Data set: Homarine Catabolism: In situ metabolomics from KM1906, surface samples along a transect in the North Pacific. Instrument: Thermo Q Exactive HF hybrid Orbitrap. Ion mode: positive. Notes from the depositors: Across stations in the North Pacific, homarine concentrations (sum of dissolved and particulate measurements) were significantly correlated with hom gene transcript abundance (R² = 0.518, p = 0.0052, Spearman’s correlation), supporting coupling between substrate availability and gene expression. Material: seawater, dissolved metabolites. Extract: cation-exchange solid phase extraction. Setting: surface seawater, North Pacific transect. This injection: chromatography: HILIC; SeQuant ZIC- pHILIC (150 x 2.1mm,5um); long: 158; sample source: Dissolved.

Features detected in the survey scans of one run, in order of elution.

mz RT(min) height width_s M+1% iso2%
218.975 14.36 6.6e4 29 - -
340.865 14.36 6.1e4 11 - -
278.862 14.36 5.4e4 23 - -
264.884 14.36 4.7e4 10 - -
297.898 14.36 3.8e4 13 - -
404.819 14.36 3.2e4 8 - -
354.027 14.36 1.9e4 13 - -
303.915 14.36 1.9e4 7 - -
341.862 14.36 1.6e4 6 - -
303.902 14.36 1.6e4 7 - -
338.924 14.37 4.0e4 11 - -
497.832 14.37 3.0e4 9 - -
202.997 14.37 2.8e4 27 - -
612.826 14.37 2.8e4 19 - -
176.962 14.37 1.6e4 24 - -
285.964 14.39 7.2e4 23 - -
377.882 14.39 5.4e4 21 - -
292.942 14.39 4.8e4 23 - -
502.787 14.39 2.8e4 7 - -
491.815 14.39 2.2e4 19 - -
398.812 14.39 2.0e4 9 - -
384.833 14.39 1.8e4 5 - -
322.947 14.39 1.5e4 8 - -
333.969 14.40 3.2e4 22 - -
371.865 14.40 2.3e4 22 - -
335.910 14.40 1.9e4 20 - -
355.900 14.40 1.6e4 16 - -
259.170 14.40 1.5e4 7 - -
450.904 14.42 2.2e4 20 - -
259.929 14.42 2.1e4 20 - -
241.004 14.42 2.0e4 32 - -
606.808 14.42 2.0e4 17 - -
489.917 14.42 1.6e4 12 - -
413.052 14.42 1.6e4 29 - -
401.870 14.42 1.5e4 8 - -
276.965 14.42 1.5e4 19 - -
366.910 14.43 3.9e4 18 - -
445.949 14.43 2.9e4 15 - -
254.973 14.43 2.3e4 16 - -
113.060 14.43 1.9e4 38 - -
186.149 14.43 1.8e4 13 - -
97.051 14.43 1.6e4 18 - -
97.065 14.45 1.6e4 101 - -
407.936 14.45 1.5e4 15 - -
487.921 14.47 7.5e4 16 - -
601.853 14.47 2.9e4 15 - -
250.018 14.47 2.6e4 10 - -
484.961 14.47 1.9e4 13 - -
402.868 14.47 1.8e4 24 - -
707.998 14.48 4.7e4 10 - -
481.904 14.48 3.4e4 15 - -
595.001 14.48 2.1e4 8 - -
276.053 14.48 2.0e4 10 - -
330.955 14.48 1.9e4 18 - -
198.934 14.48 1.7e4 17 - -
211.097 14.48 1.7e4 63 - -
66.035 14.48 1.5e4 91 - -
230.995 14.50 7.0e4 14 - -
827.947 14.50 3.1e4 11 - -
832.902 14.50 2.6e4 13 - -
369.967 14.50 2.1e4 12 - -
89.060 14.50 1.6e4 35 - -
719.905 14.50 1.6e4 12 - -
139.112 14.50 1.5e4 20 - -
478.010 14.51 6.7e4 10 - -
470.881 14.51 2.8e4 17 - -
596.898 14.51 2.8e4 12 - -
604.912 14.51 2.1e4 13 - -
153.077 14.51 2.0e4 88 - -
440.993 14.51 1.7e4 12 - -
172.097 14.51 1.7e4 37 - -
211.005 14.51 1.6e4 15 - -
88.022 14.51 1.6e4 31 - -
295.918 14.51 1.5e4 8 - -
717.909 14.53 7.0e4 14 - -
161.059 14.53 2.6e4 15 - -
206.140 14.53 2.3e4 13 - -
251.985 14.53 2.1e4 158 - -
135.024 14.53 2.0e4 15 - -
215.961 14.53 1.9e4 19 - -
139.979 14.53 1.9e4 17 - -
480.007 14.53 1.5e4 8 - -
230.175 14.53 1.5e4 34 - -
465.926 14.54 2.3e4 14 - -
714.951 14.54 1.9e4 11 - -
101.108 14.54 1.7e4 112 - -
560.943 14.54 1.5e4 13 - -
602.915 14.56 7.7e4 16 - -
235.951 14.56 7.1e4 19 - -
492.876 14.56 4.8e4 18 - -
722.864 14.56 3.5e4 16 - -
599.956 14.56 2.7e4 10 - -
711.892 14.56 2.3e4 9 - -
120.957 14.56 2.0e4 15 - -
716.848 14.56 1.9e4 14 - -
721.803 14.56 1.8e4 13 - -
400.958 14.56 1.7e4 16 - -
565.898 14.56 1.5e4 14 - -
179.010 14.57 4.8e4 20 - -
486.859 14.57 3.2e4 17 - -
727.819 14.57 2.4e4 17 - -
450.888 14.57 1.8e4 12 - -
675.937 14.57 1.7e4 8 - -
125.096 14.57 1.6e4 41 - -
455.860 14.59 2.1e4 22 - -
416.374 14.59 1.5e4 20 - -
240.906 14.61 6.9e4 23 - -
607.870 14.61 3.8e4 19 - -
412.892 14.61 2.8e4 23 - -
261.943 14.61 2.3e4 27 - -
398.812 14.61 2.0e4 9 - -
166.015 14.62 5.9e4 25 - -
405.914 14.62 3.9e4 8 - -
297.898 14.62 3.9e4 9 - -
244.024 14.62 3.3e4 30 - -
144.934 14.62 3.3e4 29 - -
236.985 14.62 2.8e4 11 - -
281.009 14.62 2.0e4 20 - -
473.113 14.62 1.6e4 72 - -
104.107 14.62 1.6e4 39 - -
322.946 14.62 1.6e4 6 - -
401.870 14.62 1.5e4 9 - -
338.924 14.64 4.7e4 7 - -
77.039 14.64 3.5e4 25 - -
417.847 14.64 3.4e4 9 - -
319.880 14.64 2.9e4 8 - -
303.915 14.64 1.9e4 7 - -
360.906 14.64 1.8e4 9 - -
373.950 14.64 1.7e4 41 - -
243.992 14.64 1.7e4 23 - -
224.979 14.65 4.5e4 8 - -
404.820 14.65 3.2e4 6 - -
502.787 14.65 2.7e4 7 - -
276.976 14.65 2.5e4 10 - -
460.815 14.65 2.3e4 6 - -
451.885 14.65 1.7e4 4 - -
158.913 14.67 3.6e4 28 - -
300.928 14.67 2.6e4 17 - -
341.862 14.67 2.1e4 7 - -
198.896 14.67 2.0e4 7 - -
303.903 14.67 1.8e4 40 - -
158.097 14.67 1.5e4 10 - -
240.957 14.69 7.5e4 9 - -
306.852 14.69 3.7e4 6 - -
223.945 14.69 2.7e4 10 - -
342.900 14.69 2.1e4 12 - -
354.027 14.69 2.0e4 9 - -
199.930 14.69 1.9e4 7 - -
449.906 14.69 1.8e4 5 - -
540.827 14.69 1.8e4 7 - -
618.804 14.69 1.7e4 7 - -
178.986 14.69 1.5e4 8 - -
239.923 14.70 5.8e4 11 - -
180.895 14.70 3.9e4 11 - -
498.856 14.70 3.6e4 14 - -
238.889 14.70 2.6e4 9 - -
360.868 14.70 2.4e4 7 - -
354.051 14.70 1.7e4 41 - -
420.878 14.72 3.3e4 10 - -
270.885 14.72 2.6e4 10 - -
338.886 14.72 2.5e4 12 - -
442.860 14.72 2.5e4 6 - -
166.916 14.72 2.0e4 16 - -
520.838 14.72 2.0e4 7 - -
222.912 14.72 1.7e4 10 - -
205.947 14.73 2.1e4 13 - -
304.860 14.73 1.9e4 8 - -
261.144 14.75 1.6e4 19 - -
296.918 14.76 1.8e4 6 - -
313.996 14.78 3.9e4 84 - -
155.107 14.81 1.6e4 58 - -
100.040 14.83 1.6e4 9 - -
159.157 14.88 1.5e4 14 - -
135.067 14.91 1.6e4 12 - -
195.122 14.94 1.9e4 67 - -
122.060 14.94 1.5e4 14 - -
294.952 14.95 6.6e4 184 - -
338.870 14.95 1.8e4 54 - -
227.245 14.95 1.8e4 26 - -
175.054 14.95 1.7e4 111 - -
304.937 14.95 1.6e4 80 - -
316.189 14.97 1.7e4 40 - -
252.046 14.99 1.7e4 19 - -
315.301 14.99 1.7e4 53 - -
152.128 14.99 1.5e4 98 - -
77.039 15.00 3.4e4 21 - -
124.041 15.00 2.8e4 9 - -
378.863 15.00 2.5e4 20 - -
84.058 15.02 1.9e4 137 - -
261.121 15.03 2.0e4 90 - -
100.025 15.05 1.7e4 27 - -
294.973 15.05 1.7e4 33 - -
289.248 15.05 1.6e4 35 - -
256.166 15.05 1.5e4 7 - -
100.051 15.06 1.7e4 12 - -
125.096 15.06 1.6e4 21 - -
360.181 15.09 1.5e4 11 - -
383.877 15.09 1.5e4 22 - -
416.374 15.09 1.5e4 42 - -
122.007 15.11 5.5e4 48 - -
384.403 15.11 2.6e4 23 - -
480.861 15.11 1.7e4 26 - -
447.347 15.11 1.6e4 80 - -
284.295 15.13 1.5e4 6 - -
198.001 15.14 1.9e4 30 - -
413.052 15.14 1.6e4 36 - -
357.099 15.14 1.5e4 19 - -
475.894 15.16 2.3e4 30 - -
109.076 15.16 1.6e4 159 - -
166.050 15.17 1.5e4 31 - -
335.978 15.19 2.6e4 159 - -
250.892 15.19 1.5e4 23 - -
456.883 15.20 2.1e4 12 - -
200.968 15.20 2.0e4 65 - -
246.099 15.20 1.8e4 134 - -
476.891 15.20 1.5e4 18 - -
152.092 15.22 2.1e4 22 - -
522.872 15.23 1.7e4 22 - -
311.945 15.25 1.7e4 14 - -
151.097 15.25 1.6e4 35 - -
369.135 15.25 1.6e4 80 - -
185.154 15.28 1.6e4 15 - -
412.889 15.28 1.6e4 20 - -
88.022 15.34 1.6e4 6 - -
232.114 15.36 1.5e4 24 - -
318.028 15.39 1.6e4 19 - -
193.002 15.41 2.1e4 62 - -
82.014 15.41 1.6e4 12 - -
241.004 15.41 1.6e4 71 - -
77.039 15.45 3.8e4 25 - -
207.018 15.45 2.5e4 10 - -
323.910 15.45 1.7e4 78 - -
106.066 15.45 1.5e4 29 - -
97.051 15.47 1.6e4 27 - -
178.986 15.50 2.3e4 58 - -
447.347 15.50 1.6e4 65 - -
416.862 15.52 1.7e4 37 - -
186.197 15.52 1.6e4 21 - -
108.045 15.52 1.6e4 24 - -
164.971 15.52 1.5e4 56 - -
522.872 15.53 1.7e4 27 - -
227.246 15.59 1.9e4 59 - -
214.984 15.59 1.9e4 62 - -
140.082 15.59 1.5e4 8 - -
230.916 15.61 1.8e4 65 - -
170.154 15.63 2.0e4 17 - -
438.843 15.63 1.7e4 65 - -
212.936 15.64 1.6e4 63 - -
183.102 15.64 1.6e4 20 - -
382.877 15.66 5.7e4 179 - -
125.082 15.66 1.6e4 20 - -
156.991 15.67 2.4e4 51 - -
104.107 15.67 1.7e4 18 - -
244.933 15.69 3.4e4 146 - -
208.935 15.69 2.6e4 64 - -
100.040 15.70 1.6e4 36 - -
77.039 15.72 4.4e4 21 - -
186.953 15.72 3.7e4 57 - -
397.916 15.72 3.3e4 79 - -
311.945 15.72 1.9e4 29 - -
127.087 15.72 1.8e4 127 - -
314.147 15.72 1.6e4 65 - -
480.860 15.72 1.6e4 10 - -
284.295 15.72 1.5e4 18 - -
256.984 15.73 1.9e4 35 - -
239.128 15.73 1.7e4 110 - -
393.958 15.73 1.6e4 15 - -
578.868 15.73 1.5e4 11 - -
195.122 15.75 1.6e4 34 - -
218.895 15.75 1.5e4 7 - -
275.928 15.76 2.0e4 42 - -
401.887 15.78 4.8e4 181 - -
108.081 15.78 2.1e4 37 - -
582.839 15.78 1.7e4 56 - -
100.025 15.78 1.5e4 5 - -
381.881 15.81 1.7e4 65 - -
156.077 15.83 1.5e4 8 - -
126.066 15.87 1.9e4 41 - -
280.984 15.89 1.6e4 24 - -
477.869 15.91 1.6e4 8 - -
315.301 15.91 1.5e4 32 - -
89.060 15.91 1.5e4 57 - -
134.064 15.92 2.1e4 114 - -
60.058 15.92 1.6e4 26 - -
334.090 15.94 2.3e4 18 - -
212.165 15.94 2.1e4 72 - -
552.872 15.94 1.9e4 105 - -
600.850 15.94 1.8e4 5 - -
395.920 15.95 4.0e4 130 - -
153.091 15.95 2.1e4 263 - -
166.050 15.95 1.6e4 37 - -
462.147 15.95 1.6e4 21 - -
338.870 15.95 1.6e4 50 - -
94.046 15.95 1.5e4 18 - -
338.884 15.95 1.5e4 4 - -
252.046 15.95 1.5e4 27 - -
340.349 15.97 1.5e4 81 - -
506.853 15.98 1.7e4 18 - -
232.114 15.98 1.6e4 22 - -
115.087 15.98 1.5e4 50 - -
316.188 16.00 1.9e4 23 - -
423.869 16.00 1.6e4 8 - -
416.374 16.00 1.6e4 17 - -
143.011 16.00 1.5e4 9 - -
133.097 16.03 7.5e4 28 - -
474.894 16.03 5.9e4 181 - -
213.078 16.03 1.8e4 37 - -
299.943 16.03 1.5e4 19 - -
77.039 16.05 4.3e4 48 - -
96.056 16.05 3.6e4 27 - -
120.056 16.05 3.5e4 11 - -
89.060 16.05 1.6e4 58 - -
116.071 16.06 6.3e4 41 - -
70.041 16.06 1.7e4 22 - -
106.066 16.06 1.7e4 19 - -
71.050 16.06 1.6e4 23 - -
216.160 16.09 1.7e4 16 - -
159.022 16.09 1.6e4 9 - -
115.051 16.11 1.5e4 30 - -
124.042 16.12 2.9e4 11 - -
97.051 16.12 1.8e4 27 - -
477.869 16.12 1.7e4 16 - -
322.910 16.14 7.4e4 182 - -
140.126 16.14 1.9e4 40 - -
128.107 16.15 1.8e4 64 - -
97.065 16.15 1.7e4 7 - -
204.913 16.15 1.6e4 26 - -
469.939 16.17 3.5e4 152 - -
191.128 16.17 1.5e4 10 - -
392.961 16.19 2.3e4 184 - -
367.094 16.19 2.2e4 23 - -
304.937 16.19 1.7e4 6 - -
110.060 16.20 1.7e4 153 - -
107.061 16.20 1.6e4 12 - -
398.913 16.22 2.3e4 83 - -
60.058 16.22 1.8e4 33 - -
284.295 16.22 1.6e4 8 - -
240.884 16.23 2.8e4 37 - -
230.175 16.23 1.7e4 97 - -
184.920 16.23 1.6e4 11 - -
143.011 16.23 1.5e4 13 - -
300.977 16.25 1.9e4 29 - -
88.022 16.26 1.5e4 27 - -
162.907 16.28 5.7e4 50 - -
124.041 16.28 3.5e4 26 - -
224.881 16.28 2.0e4 39 - -
362.929 16.28 1.9e4 56 - -
265.177 16.28 1.9e4 22 - -
256.984 16.28 1.6e4 22 - -
186.149 16.28 1.6e4 10 - -
582.839 16.34 1.8e4 10 - -
98.061 16.36 1.5e4 23 - -
184.889 16.39 5.7e4 45 - -
420.332 16.40 2.0e4 119 - -
333.056 16.40 1.9e4 69 - -
266.915 16.42 1.8e4 76 - -
435.951 16.42 1.8e4 49 - -
318.939 16.43 3.5e4 58 - -
506.853 16.43 1.7e4 22 - -
318.900 16.47 1.7e4 11 - -
203.934 16.47 1.7e4 38 - -
421.873 16.47 1.6e4 30 - -
230.916 16.47 1.5e4 9 - -
112.087 16.47 1.5e4 34 - -
457.880 16.48 2.7e4 29 - -
143.011 16.48 1.8e4 13 - -
390.965 16.50 2.5e4 102 - -
151.097 16.50 1.5e4 54 - -
163.033 16.51 1.8e4 34 - -
94.046 16.53 1.6e4 15 - -
153.077 16.56 1.6e4 92 - -
166.050 16.56 1.6e4 22 - -
304.900 16.59 3.1e4 83 - -
151.112 16.64 1.8e4 38 - -
522.873 16.64 1.6e4 73 - -
313.984 16.65 2.2e4 41 - -
208.127 16.65 1.5e4 15 - -
462.147 16.67 1.6e4 38 - -
77.039 16.68 4.5e4 6 - -
239.128 16.68 1.8e4 30 - -
125.082 16.68 1.6e4 30 - -
96.056 16.70 7.5e4 17 - -
97.040 16.70 6.8e4 27 - -
85.052 16.70 6.6e4 9 - -
120.056 16.70 5.7e4 16 - -
69.045 16.70 4.8e4 15 - -
137.057 16.70 4.7e4 4 - -
97.051 16.70 3.3e4 11 - -
84.081 16.70 2.1e4 21 - -
108.045 16.70 2.1e4 11 - -
73.040 16.70 2.0e4 36 - -
121.051 16.70 2.0e4 9 - -
120.081 16.70 1.8e4 13 - -
127.062 16.70 1.8e4 17 - -
122.060 16.70 1.7e4 45 - -
71.050 16.70 1.5e4 15 - -
111.081 16.70 1.5e4 20 - -
96.045 16.72 6.9e4 25 - -
123.056 16.72 4.7e4 22 - -
159.022 16.72 4.1e4 7 - -
